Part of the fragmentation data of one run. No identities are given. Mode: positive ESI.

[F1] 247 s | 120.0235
56.965 ... 42.5
93.037 ... 6.1
97.008 ... 100.0
115.970 ... 7.7
120.024 ... 39.5

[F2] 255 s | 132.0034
55.935 ... 53.8
56.965 ... 22.7
71.929 ... 20.3
72.937 ... 89.8
86.096 ... 25.5
90.948 ... 70.8
97.008 ... 100.0
99.003 ... 37.9
113.964 ... 20.4
122.019 ... 75.5

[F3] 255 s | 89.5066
55.935 ... 47.2
56.965 ... 100.0
72.937 ... 35.3
73.963 ... 3.3

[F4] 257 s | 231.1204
56.965 ... 51.6
61.082 ... 4.7
73.991 ... 6.2
231.120 ... 100.0

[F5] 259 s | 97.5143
55.935 ... 38.4
56.965 ... 100.0
57.017 ... 1.7
72.937 ... 34.9
87.004 ... 2.1
90.948 ... 15.1

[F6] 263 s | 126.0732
56.965 ... 100.0
71.952 ... 13.2
75.026 ... 4.7
79.021 ... 3.9
84.960 ... 83.2
93.037 ... 31.5
94.036 ... 1.2
102.970 ... 29.3
120.981 ... 15.3
126.073 ... 2.5

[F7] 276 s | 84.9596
53.003 ... 3.7
56.965 ... 100.0
71.952 ... 17.3
84.960 ... 18.9

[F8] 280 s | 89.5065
55.935 ... 36.1
56.965 ... 100.0
60.958 ... 3.3
72.937 ... 20.6
87.004 ... 2.9

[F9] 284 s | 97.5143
55.935 ... 42.6
56.965 ... 100.0
57.933 ... 1.6
58.058 ... 1.9
70.942 ... 2.0
71.940 ... 2.2
72.937 ... 34.2
85.090 ... 1.8
87.004 ... 2.7
90.948 ... 20.4

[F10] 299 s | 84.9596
52.063 ... 4.7
53.003 ... 7.0
56.965 ... 100.0
71.952 ... 17.2
84.960 ... 35.4

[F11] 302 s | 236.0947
55.055 ... 10.4
56.965 ... 100.0
73.991 ... 7.4
74.975 ... 5.3
91.925 ... 5.0
154.018 ... 16.0
182.844 ... 4.8
213.923 ... 5.6
231.994 ... 39.9
236.095 ... 18.6

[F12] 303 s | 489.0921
62.055 ... 1.3
62.982 ... 2.8
114.031 ... 1.6
263.878 ... 1.6
395.789 ... 1.8
421.105 ... 100.0
422.109 ... 11.5
489.091 ... 16.9

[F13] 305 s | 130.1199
53.002 ... 21.0
57.070 ... 97.3
74.096 ... 100.0
80.949 ... 5.1

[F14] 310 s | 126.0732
56.965 ... 100.0
71.952 ... 13.1
75.026 ... 6.1
79.021 ... 4.5
84.960 ... 86.4
93.037 ... 59.0
95.016 ... 2.8
102.970 ... 29.0
120.981 ... 16.2
126.073 ... 4.0

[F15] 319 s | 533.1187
62.982 ... 14.9
319.944 ... 4.8
465.132 ... 100.0
466.136 ... 6.9
533.119 ... 25.1

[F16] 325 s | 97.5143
55.935 ... 30.2
56.965 ... 100.0
57.041 ... 1.1
72.937 ... 21.0
84.074 ... 1.2
87.004 ... 1.5
90.948 ... 14.4

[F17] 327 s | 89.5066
55.935 ... 21.9
56.965 ... 100.0
62.004 ... 2.4
72.937 ... 22.3
73.938 ... 2.7
82.069 ... 2.1
85.004 ... 2.3

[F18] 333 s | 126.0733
56.965 ... 100.0
71.952 ... 12.3
75.026 ... 6.8
79.021 ... 5.8
84.960 ... 94.0
93.037 ... 63.4
95.016 ... 2.9
102.970 ... 33.0
120.981 ... 16.0
126.073 ... 6.7

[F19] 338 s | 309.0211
56.965 ... 100.0
181.017 ... 22.2
184.004 ... 34.4
199.028 ... 91.8
201.043 ... 12.0
217.038 ... 10.9
262.990 ... 50.5
281.000 ... 71.9
286.006 ... 9.5
304.016 ... 22.1

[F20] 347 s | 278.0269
51.023 ... 3.2
56.965 ... 100.0
73.991 ... 3.4
231.995 ... 53.8
236.072 ... 28.4
237.075 ... 3.0
250.006 ... 56.4
251.011 ... 3.1
255.011 ... 5.1
273.022 ... 6.4

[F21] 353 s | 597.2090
62.982 ... 12.6
77.969 ... 2.8
91.921 ... 3.1
91.926 ... 3.0
103.984 ... 4.0
118.971 ... 19.5
147.003 ... 3.4
162.998 ... 2.5
207.023 ... 3.0
597.211 ... 100.0

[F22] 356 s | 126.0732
56.965 ... 100.0
71.952 ... 9.5
75.026 ... 10.8
79.021 ... 5.1
84.960 ... 87.9
93.037 ... 68.8
95.016 ... 4.1
102.970 ... 29.9
120.981 ... 10.3
126.073 ... 4.6

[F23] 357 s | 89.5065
55.935 ... 22.8
56.965 ... 100.0
72.012 ... 1.3
72.937 ... 14.5
85.922 ... 1.8

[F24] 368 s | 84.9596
53.003 ... 6.1
56.965 ... 100.0
71.952 ... 13.0
84.960 ... 18.7

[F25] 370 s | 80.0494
53.003 ... 14.5
56.965 ... 100.0
63.998 ... 4.7
80.049 ... 12.4

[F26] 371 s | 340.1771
56.965 ... 100.0
71.952 ... 6.5
84.960 ... 22.1
91.924 ... 20.9
100.885 ... 4.4
159.014 ... 5.6
165.070 ... 5.3
178.866 ... 5.0
340.177 ... 8.1

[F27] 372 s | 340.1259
56.965 ... 100.0
71.952 ... 8.4
84.960 ... 15.6
91.922 ... 5.7
93.037 ... 6.4
102.970 ... 7.8
120.981 ... 13.8
126.074 ... 9.8
316.052 ... 17.1
340.124 ... 16.8

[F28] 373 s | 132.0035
55.935 ... 37.5
56.965 ... 71.2
72.937 ... 60.5
86.096 ... 19.5
88.021 ... 14.9
90.903 ... 9.8
90.947 ... 32.6
97.008 ... 100.0
99.003 ... 37.9
122.019 ... 61.1

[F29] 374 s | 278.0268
56.965 ... 100.0
73.991 ... 5.2
213.985 ... 3.4
231.995 ... 51.5
232.999 ... 3.1
236.071 ... 14.9
237.074 ... 2.4
250.006 ... 52.4
255.010 ... 9.5
273.022 ... 9.6

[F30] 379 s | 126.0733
56.965 ... 100.0
71.952 ... 13.7
75.026 ... 13.6
79.021 ... 8.9
84.960 ... 94.2
93.037 ... 85.4
94.036 ... 4.4
102.970 ... 25.4
120.981 ... 12.4
126.073 ... 8.5

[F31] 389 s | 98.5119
55.935 ... 23.2
56.965 ... 100.0
72.937 ... 27.8
90.948 ... 8.4

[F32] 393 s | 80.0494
53.003 ... 12.3
56.965 ... 100.0
63.998 ... 6.8
80.050 ... 21.0

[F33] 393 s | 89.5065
55.935 ... 23.0
56.965 ... 100.0
65.917 ... 2.5
72.937 ... 23.6

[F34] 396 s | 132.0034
55.935 ... 33.0
56.965 ... 95.4
72.937 ... 44.4
86.096 ... 22.3
90.903 ... 10.9
90.948 ... 34.5
97.008 ... 100.0
99.003 ... 43.9
113.964 ... 10.6
122.019 ... 70.2

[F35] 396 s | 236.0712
56.965 ... 100.0
62.890 ... 3.6
73.991 ... 8.4
74.976 ... 4.4
78.027 ... 4.0
89.953 ... 3.8
228.201 ... 4.2
231.995 ... 39.1
236.071 ... 20.5

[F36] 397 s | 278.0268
56.965 ... 100.0
73.991 ... 4.1
213.985 ... 3.0
231.995 ... 49.8
232.999 ... 2.5
236.071 ... 15.5
250.006 ... 55.2
253.050 ... 2.1
255.011 ... 10.5
273.022 ... 9.1

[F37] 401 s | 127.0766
56.965 ... 80.4
71.952 ... 7.1
75.026 ... 12.2
79.021 ... 11.3
84.960 ... 60.1
93.037 ... 100.0
94.036 ... 6.6
95.016 ... 7.4
102.970 ... 19.8
120.981 ... 7.5

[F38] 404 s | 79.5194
50.811 ... 1.7
53.002 ... 16.1
56.965 ... 100.0
63.498 ... 1.9
63.998 ... 11.1
64.332 ... 2.1
65.548 ... 1.9
66.331 ... 2.0
71.682 ... 2.1
74.975 ... 1.9

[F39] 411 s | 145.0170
56.965 ... 100.0
62.929 ... 12.8
84.960 ... 7.7
88.076 ... 4.4
97.008 ... 23.5
102.970 ... 3.2
119.002 ... 6.6
121.966 ... 6.0
122.019 ... 20.5
137.012 ... 6.0

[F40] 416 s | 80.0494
53.003 ... 20.8
53.005 ... 3.1
56.965 ... 100.0
63.998 ... 7.1
71.017 ... 3.0
71.092 ... 3.0
80.049 ... 21.8

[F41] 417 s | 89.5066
51.998 ... 1.5
55.935 ... 29.1
56.965 ... 100.0
57.935 ... 1.7
61.946 ... 1.9
72.937 ... 22.3

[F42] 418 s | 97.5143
55.935 ... 15.3
56.965 ... 100.0
72.937 ... 16.5
74.976 ... 1.3
87.004 ... 1.7
90.948 ... 8.6

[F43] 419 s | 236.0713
56.965 ... 100.0
73.991 ... 10.2
231.995 ... 39.3
236.072 ... 13.2

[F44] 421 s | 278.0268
56.965 ... 100.0
73.991 ... 4.6
74.975 ... 3.2
91.925 ... 3.4
213.985 ... 3.4
231.995 ... 50.7
236.072 ... 23.2
250.006 ... 58.8
255.012 ... 16.6
273.022 ... 4.0

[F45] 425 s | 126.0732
56.965 ... 100.0
71.952 ... 11.7
75.026 ... 2.2
79.021 ... 1.4
84.960 ... 77.7
93.037 ... 15.6
102.970 ... 30.2
120.981 ... 17.1

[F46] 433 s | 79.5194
53.003 ... 21.0
53.648 ... 2.1
56.965 ... 100.0
58.962 ... 2.2
63.998 ... 3.5
64.300 ... 2.4
64.966 ... 2.3
69.715 ... 2.3

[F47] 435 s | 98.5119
55.935 ... 20.3
56.965 ... 100.0
58.042 ... 4.5
60.009 ... 5.1
72.937 ... 12.5
87.004 ... 6.4

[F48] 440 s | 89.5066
55.935 ... 31.9
56.672 ... 2.1
56.965 ... 100.0
59.767 ... 2.2
61.392 ... 2.1
72.937 ... 24.6
84.413 ... 2.3

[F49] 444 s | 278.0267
56.965 ... 100.0
73.991 ... 5.1
93.996 ... 2.0
147.087 ... 2.2
213.984 ... 2.7
231.995 ... 50.1
236.071 ... 15.3
250.006 ... 65.5
255.011 ... 11.9
273.023 ... 5.4

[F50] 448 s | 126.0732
56.965 ... 100.0
67.935 ... 1.0
71.952 ... 13.1
84.960 ... 75.2
93.037 ... 11.2
102.970 ... 29.4
120.981 ... 15.6

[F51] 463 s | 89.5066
55.021 ... 4.0
55.935 ... 60.1
56.965 ... 100.0
67.022 ... 3.5
72.937 ... 50.6

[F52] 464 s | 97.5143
53.939 ... 1.3
55.054 ... 1.2
55.935 ... 15.9
56.965 ... 100.0
72.937 ... 15.1
82.988 ... 1.0
86.953 ... 1.0
88.953 ... 1.1
90.948 ... 6.8

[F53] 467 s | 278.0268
56.965 ... 100.0
73.991 ... 13.1
74.975 ... 3.5
213.985 ... 8.2
231.995 ... 60.3
236.071 ... 13.2
242.119 ... 2.4
250.006 ... 72.2
255.011 ... 13.1
273.021 ... 7.9

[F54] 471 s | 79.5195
53.003 ... 25.0
56.965 ... 100.0
58.961 ... 2.8
63.998 ... 7.3
73.011 ... 2.6

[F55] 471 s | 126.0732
56.965 ... 100.0
71.952 ... 14.0
75.026 ... 1.1
84.960 ... 74.5
93.037 ... 10.0
102.970 ... 30.2
120.981 ... 19.4

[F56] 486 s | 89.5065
55.935 ... 35.0
56.965 ... 100.0
57.935 ... 2.7
72.937 ... 27.0
79.961 ... 2.5

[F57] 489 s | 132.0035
55.935 ... 36.8
56.965 ... 11.5
57.935 ... 18.7
72.937 ... 35.6
86.096 ... 20.8
90.948 ... 35.9
91.923 ... 22.6
97.008 ... 100.0
99.003 ... 41.3
122.019 ... 76.9

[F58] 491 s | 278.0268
56.965 ... 100.0
73.991 ... 7.0
74.975 ... 2.7
231.995 ... 53.9
232.998 ... 3.6
236.072 ... 9.6
250.006 ... 56.1
251.010 ... 2.8
255.011 ... 11.7
273.022 ... 3.7

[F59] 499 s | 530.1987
56.965 ... 100.0
172.943 ... 6.5
190.953 ... 9.0
195.959 ... 7.1
213.969 ... 8.8
425.131 ... 5.5
443.141 ... 24.0
444.145 ... 3.8
484.167 ... 8.7
507.184 ... 12.1

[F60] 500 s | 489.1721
56.965 ... 100.0
172.943 ... 7.9
190.953 ... 12.0
195.959 ... 5.6
213.969 ... 6.3
407.121 ... 4.5
425.129 ... 8.4
443.141 ... 26.6
444.143 ... 3.9
484.166 ... 7.3

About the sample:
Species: Homo sapiens
Mass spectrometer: Q Exactive
Clinical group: first episode psychosis
Material: plasma
Dataset: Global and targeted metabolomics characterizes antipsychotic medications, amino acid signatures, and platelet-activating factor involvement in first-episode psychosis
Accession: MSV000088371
